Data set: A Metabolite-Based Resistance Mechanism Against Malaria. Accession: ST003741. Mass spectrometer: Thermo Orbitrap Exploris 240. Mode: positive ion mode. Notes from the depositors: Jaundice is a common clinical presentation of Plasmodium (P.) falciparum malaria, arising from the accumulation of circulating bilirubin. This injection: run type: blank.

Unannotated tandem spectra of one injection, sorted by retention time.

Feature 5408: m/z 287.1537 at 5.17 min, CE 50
(180.080 100) (177.068 66) (97.005 37)
(99.080 25) (54.992 24) (227.757 23)
(94.115 22)

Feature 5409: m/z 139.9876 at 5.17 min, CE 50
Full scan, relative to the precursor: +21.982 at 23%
(116.972 100) (93.116 99) (95.668 80)
(50.148 78) (90.181 74) (83.184 72)
(62.729 67) (49.967 65)

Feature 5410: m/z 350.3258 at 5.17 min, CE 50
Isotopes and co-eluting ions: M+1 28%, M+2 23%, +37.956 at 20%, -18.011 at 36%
(138.832 100) (175.973 100) (152.958 97)
(162.105 91)

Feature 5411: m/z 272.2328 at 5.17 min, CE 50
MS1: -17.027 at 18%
(84.720 100) (211.984 100) (51.259 93)
(213.902 91) (65.619 89) (70.954 86)

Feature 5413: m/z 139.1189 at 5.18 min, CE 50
(92.110 100) (47.053 11) (139.120 7)
(46.064 3)

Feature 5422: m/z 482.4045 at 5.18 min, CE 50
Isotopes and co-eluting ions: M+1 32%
(89.060 100) (251.504 74) (163.298 63)
(182.558 63) (67.667 62) (280.675 62)

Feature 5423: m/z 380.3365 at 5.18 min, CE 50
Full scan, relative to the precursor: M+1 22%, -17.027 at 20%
(89.060 100) (371.338 99) (148.172 79)
(109.031 78) (194.954 77)

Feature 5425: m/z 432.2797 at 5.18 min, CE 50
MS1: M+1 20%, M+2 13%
(64.956 100) (202.397 97) (76.052 93)

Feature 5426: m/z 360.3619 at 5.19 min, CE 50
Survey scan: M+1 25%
(91.054 100) (360.359 70) (138.955 41)
(291.792 40) (122.039 40) (249.236 40)
(51.963 39) (108.124 37)

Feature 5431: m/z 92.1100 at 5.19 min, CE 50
(47.053 100) (92.110 96) (46.064 55)
(44.049 21) (42.034 20)

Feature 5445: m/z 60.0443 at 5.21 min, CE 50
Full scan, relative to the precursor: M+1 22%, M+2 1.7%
(60.044 100) (43.018 32) (42.034 1)

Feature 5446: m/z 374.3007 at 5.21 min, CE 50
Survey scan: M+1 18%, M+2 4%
(191.562 100) (339.643 94) (50.953 94)
(266.389 93)

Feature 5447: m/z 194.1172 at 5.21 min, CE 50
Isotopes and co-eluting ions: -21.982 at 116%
(135.044 100) (194.117 53) (107.049 20)
(182.790 17)

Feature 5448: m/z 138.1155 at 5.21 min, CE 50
(91.107 100) (92.110 49) (77.046 14)
(138.115 13) (90.908 13)

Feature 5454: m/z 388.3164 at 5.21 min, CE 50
(89.060 100) (214.652 51) (121.124 49)
(68.403 48) (52.478 46) (218.281 45)
(62.756 43) (223.363 43) (106.733 40)

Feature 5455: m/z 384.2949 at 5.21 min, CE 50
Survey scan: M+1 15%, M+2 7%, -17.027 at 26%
(371.894 100) (59.049 96) (69.964 91)
(63.929 87)

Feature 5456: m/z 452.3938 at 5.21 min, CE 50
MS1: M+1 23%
(89.060 100) (104.921 95) (50.976 86)
(152.804 81) (147.812 78)

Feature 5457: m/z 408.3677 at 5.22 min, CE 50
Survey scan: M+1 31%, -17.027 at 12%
(228.431 100) (92.294 90) (244.742 86)
(336.073 86) (168.268 86) (88.723 85)

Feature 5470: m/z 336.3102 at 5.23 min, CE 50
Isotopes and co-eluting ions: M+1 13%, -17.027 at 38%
(54.834 100) (55.663 97) (110.568 96)
(270.988 93) (130.476 87)

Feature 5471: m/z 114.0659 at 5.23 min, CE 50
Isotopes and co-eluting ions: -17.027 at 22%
(114.066 100) (44.049 91)

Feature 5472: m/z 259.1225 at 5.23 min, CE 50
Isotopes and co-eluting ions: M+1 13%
(167.073 100) (259.123 51) (207.947 33)
(60.023 32) (196.879 30)

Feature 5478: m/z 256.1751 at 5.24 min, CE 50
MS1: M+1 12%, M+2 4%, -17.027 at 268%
(240.219 100)

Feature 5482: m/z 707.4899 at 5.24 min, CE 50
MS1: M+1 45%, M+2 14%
(93.619 100) (99.210 92) (136.047 86)
(231.797 85) (80.572 83)

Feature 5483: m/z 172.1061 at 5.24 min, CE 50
(126.101 100) (67.054 57) (109.101 33)
(51.832 15) (158.631 15) (91.329 15)

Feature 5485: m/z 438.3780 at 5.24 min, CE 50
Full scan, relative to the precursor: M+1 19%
(133.087 100) (54.915 90) (162.860 85)
(311.264 81) (109.111 79) (62.884 75)

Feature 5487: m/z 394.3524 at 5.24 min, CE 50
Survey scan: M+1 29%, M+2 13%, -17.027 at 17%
(68.130 100) (94.209 98) (93.299 93)
(92.984 93) (57.445 91) (207.525 88)
(162.023 84) (85.732 84) (236.584 84)
(107.684 82)

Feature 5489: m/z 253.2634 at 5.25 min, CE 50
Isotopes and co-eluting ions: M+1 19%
(253.265 100) (58.622 23) (110.446 23)
(91.452 22) (127.024 21) (207.428 20)
(101.560 20)

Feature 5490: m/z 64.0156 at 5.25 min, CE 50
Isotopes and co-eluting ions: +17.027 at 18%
(50.710 100) (55.828 99) (57.423 99)
(59.803 96)

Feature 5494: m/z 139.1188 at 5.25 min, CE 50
(92.110 100) (47.053 11) (139.122 11)
(74.087 5) (46.064 4) (121.040 3)

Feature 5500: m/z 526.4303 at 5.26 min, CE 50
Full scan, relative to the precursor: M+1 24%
(89.060 100) (76.374 53) (66.189 51)
(98.308 46) (79.131 45) (59.180 45)

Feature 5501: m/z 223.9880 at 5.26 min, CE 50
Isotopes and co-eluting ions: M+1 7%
(90.190 100) (128.452 71) (131.188 70)
(59.124 68) (94.048 65) (71.530 64)
(125.899 64)

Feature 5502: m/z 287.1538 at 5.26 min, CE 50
(180.081 100) (177.068 66) (97.005 35)
(81.070 34) (66.928 26) (103.930 25)
(259.181 24)

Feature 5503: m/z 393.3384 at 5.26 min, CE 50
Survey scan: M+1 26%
(322.253 100) (141.063 23) (353.658 22)
(126.169 21) (71.942 21)

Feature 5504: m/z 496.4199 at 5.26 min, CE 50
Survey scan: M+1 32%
(89.060 100) (140.986 80) (77.687 63)

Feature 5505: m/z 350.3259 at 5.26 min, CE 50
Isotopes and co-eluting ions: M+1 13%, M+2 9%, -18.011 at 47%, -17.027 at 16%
(235.617 100) (123.762 100) (131.973 93)
(118.520 93) (59.858 79)

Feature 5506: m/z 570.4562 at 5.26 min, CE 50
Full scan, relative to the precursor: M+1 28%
(89.060 100) (168.590 82) (494.100 71)
(184.192 66)

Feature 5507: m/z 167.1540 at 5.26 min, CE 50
(167.154 100) (44.772 43) (130.729 40)
(113.036 38) (69.760 38) (88.118 35)

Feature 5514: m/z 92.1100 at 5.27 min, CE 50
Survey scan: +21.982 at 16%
(47.053 100) (92.110 97) (74.087 38)
(41.909 25) (51.067 24)

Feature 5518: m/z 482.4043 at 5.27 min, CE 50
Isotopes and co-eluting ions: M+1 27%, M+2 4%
(89.059 100) (199.605 53) (133.086 47)
(220.004 41)

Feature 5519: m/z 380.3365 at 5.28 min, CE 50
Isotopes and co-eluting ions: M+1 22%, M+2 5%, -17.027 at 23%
(81.872 100) (320.429 93) (61.772 92)
(105.723 91)

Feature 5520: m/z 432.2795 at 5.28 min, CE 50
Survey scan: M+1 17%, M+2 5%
(413.253 100) (89.060 98) (55.441 95)
(93.320 91) (101.031 88)

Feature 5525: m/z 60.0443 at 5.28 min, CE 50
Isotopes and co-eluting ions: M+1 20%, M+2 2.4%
(60.044 100) (43.018 33) (42.034 1)

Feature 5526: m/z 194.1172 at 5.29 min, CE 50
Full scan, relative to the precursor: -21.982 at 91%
(135.044 100) (194.117 57) (58.065 32)
(186.913 15)

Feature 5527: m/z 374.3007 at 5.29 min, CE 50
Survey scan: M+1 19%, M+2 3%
(114.750 100) (293.620 100) (107.569 94)
(113.882 92)

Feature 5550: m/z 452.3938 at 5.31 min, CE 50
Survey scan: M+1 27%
(89.060 100) (218.779 80) (94.012 71)
(355.327 71)

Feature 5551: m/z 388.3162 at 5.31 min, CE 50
(89.060 100) (79.479 44) (123.994 43)
(149.316 40) (60.158 37) (236.361 37)
(124.989 35) (58.658 32)

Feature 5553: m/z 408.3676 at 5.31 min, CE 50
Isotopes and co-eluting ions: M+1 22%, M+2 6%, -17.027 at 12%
(358.654 100) (334.393 94) (194.078 92)
(107.019 86)

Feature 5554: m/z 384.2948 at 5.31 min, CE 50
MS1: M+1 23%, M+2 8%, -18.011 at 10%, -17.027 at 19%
(59.049 100) (64.542 61) (93.076 57)
(133.831 57)

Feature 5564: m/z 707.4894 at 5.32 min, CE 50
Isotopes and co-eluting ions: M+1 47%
(339.893 100) (625.665 95) (223.144 90)
(328.611 87)

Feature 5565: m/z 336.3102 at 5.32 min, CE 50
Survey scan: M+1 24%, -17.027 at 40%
(190.175 100) (202.046 86) (178.197 85)
(152.884 74)

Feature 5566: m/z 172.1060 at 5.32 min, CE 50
(126.101 100) (109.101 62) (67.054 61)
(128.379 34) (68.313 33) (53.758 31)
(43.533 27)

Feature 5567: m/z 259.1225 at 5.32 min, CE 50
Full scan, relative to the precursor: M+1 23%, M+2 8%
(167.073 100) (112.578 54) (214.172 51)
(214.746 51) (97.038 48) (52.365 44)
(179.685 44) (71.650 41)

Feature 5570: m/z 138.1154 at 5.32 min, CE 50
(91.107 100) (92.110 58) (40.053 46)

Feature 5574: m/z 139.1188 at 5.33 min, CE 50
(92.110 100) (74.087 15) (47.053 10)
(139.122 9)

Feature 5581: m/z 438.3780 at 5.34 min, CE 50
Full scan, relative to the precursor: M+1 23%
(89.060 100) (344.763 55) (50.073 50)
(170.168 45)

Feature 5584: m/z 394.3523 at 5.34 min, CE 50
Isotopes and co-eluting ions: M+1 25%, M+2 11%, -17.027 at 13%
(323.257 100) (95.137 69) (90.507 57)
(225.162 55) (67.514 49)

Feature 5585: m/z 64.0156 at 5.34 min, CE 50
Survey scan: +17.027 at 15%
(59.894 100)

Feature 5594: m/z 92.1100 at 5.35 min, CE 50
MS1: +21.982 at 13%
(92.110 100) (74.086 66) (47.053 58)
(44.049 24) (84.872 12) (51.079 12)

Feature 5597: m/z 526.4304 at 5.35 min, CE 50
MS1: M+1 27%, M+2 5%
(89.967 100) (85.158 91) (168.123 85)

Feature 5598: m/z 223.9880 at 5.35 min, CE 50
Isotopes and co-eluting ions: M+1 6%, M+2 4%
(120.634 100) (83.984 100) (157.009 98)
(152.613 97) (67.798 83)

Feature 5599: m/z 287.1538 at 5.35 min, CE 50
(177.067 100) (180.080 93) (81.070 28)
(241.854 24) (146.187 21) (185.904 21)

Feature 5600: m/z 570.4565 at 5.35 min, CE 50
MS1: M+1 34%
(164.525 100) (89.060 97) (149.930 87)
(366.007 80)

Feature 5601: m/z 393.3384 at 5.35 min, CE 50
(322.254 100) (251.169 34) (359.258 29)
(308.741 26) (371.325 23)
